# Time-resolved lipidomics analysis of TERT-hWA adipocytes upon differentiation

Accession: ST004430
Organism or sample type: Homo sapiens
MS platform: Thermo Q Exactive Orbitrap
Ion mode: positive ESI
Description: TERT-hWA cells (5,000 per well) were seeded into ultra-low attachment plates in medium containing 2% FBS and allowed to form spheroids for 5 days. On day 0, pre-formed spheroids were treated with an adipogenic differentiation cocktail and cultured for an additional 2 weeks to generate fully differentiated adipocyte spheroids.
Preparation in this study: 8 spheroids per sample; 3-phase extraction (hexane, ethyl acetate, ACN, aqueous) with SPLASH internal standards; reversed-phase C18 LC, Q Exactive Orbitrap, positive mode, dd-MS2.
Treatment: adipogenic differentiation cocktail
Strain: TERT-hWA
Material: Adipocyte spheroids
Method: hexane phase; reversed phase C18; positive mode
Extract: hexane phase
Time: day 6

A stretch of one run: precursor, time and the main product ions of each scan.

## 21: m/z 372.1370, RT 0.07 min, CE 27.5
strong (>30%): 82.946 90.977 97.008 98.985 174.993 327.079 338.174
medium (5-30%): 107.967 164.921 333.882

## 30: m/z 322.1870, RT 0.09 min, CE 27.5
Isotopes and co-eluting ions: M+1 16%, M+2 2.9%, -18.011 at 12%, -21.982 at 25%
strong (>30%): 65.983 97.007
medium (5-30%): 90.977 121.162 157.050 164.921 180.895 187.097 215.885 254.868

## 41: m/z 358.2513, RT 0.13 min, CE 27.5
strong (>30%): 65.918 91.055 149.024 164.921 222.880
medium (5-30%): 90.977 97.008 209.082 215.084 275.141

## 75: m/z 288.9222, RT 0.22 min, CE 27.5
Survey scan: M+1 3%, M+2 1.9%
strong (>30%): 90.977
medium (5-30%): 220.935

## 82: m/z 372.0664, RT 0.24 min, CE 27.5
strong (>30%): 90.977 93.068 97.008 98.985 162.810 164.921 174.992 327.079 329.006
medium (5-30%): 115.140

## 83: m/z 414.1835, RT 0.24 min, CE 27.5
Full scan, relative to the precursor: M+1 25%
strong (>30%): 80.948 90.977 97.006 97.009 159.194 164.921 219.775 327.078 345.178 369.127

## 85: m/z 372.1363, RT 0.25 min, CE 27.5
strong (>30%): 90.977 97.008 98.985 164.920 327.079
medium (5-30%): 142.994 158.964 174.993 251.000 333.851

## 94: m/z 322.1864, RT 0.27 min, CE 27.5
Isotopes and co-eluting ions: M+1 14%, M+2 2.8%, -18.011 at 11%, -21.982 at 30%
strong (>30%): 68.065 71.086 86.061 97.006 97.009 154.844 157.050 161.208 187.097 299.798

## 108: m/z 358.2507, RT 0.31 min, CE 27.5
strong (>30%): 66.033 66.035 91.055 149.024 164.921 222.880
medium (5-30%): 90.977 97.009 209.081 215.084

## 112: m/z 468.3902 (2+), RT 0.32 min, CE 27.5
strong (>30%): 66.400 66.401 89.060 97.007 128.954 133.086 177.112 283.176
medium (5-30%): 90.977 164.920

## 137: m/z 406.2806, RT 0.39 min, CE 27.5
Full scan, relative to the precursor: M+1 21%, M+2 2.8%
strong (>30%): 97.007 164.921 185.081
medium (5-30%): 70.914 80.948 95.085 102.064 288.901 368.988

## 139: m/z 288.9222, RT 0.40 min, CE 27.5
strong (>30%): 90.977
medium (5-30%): 220.935
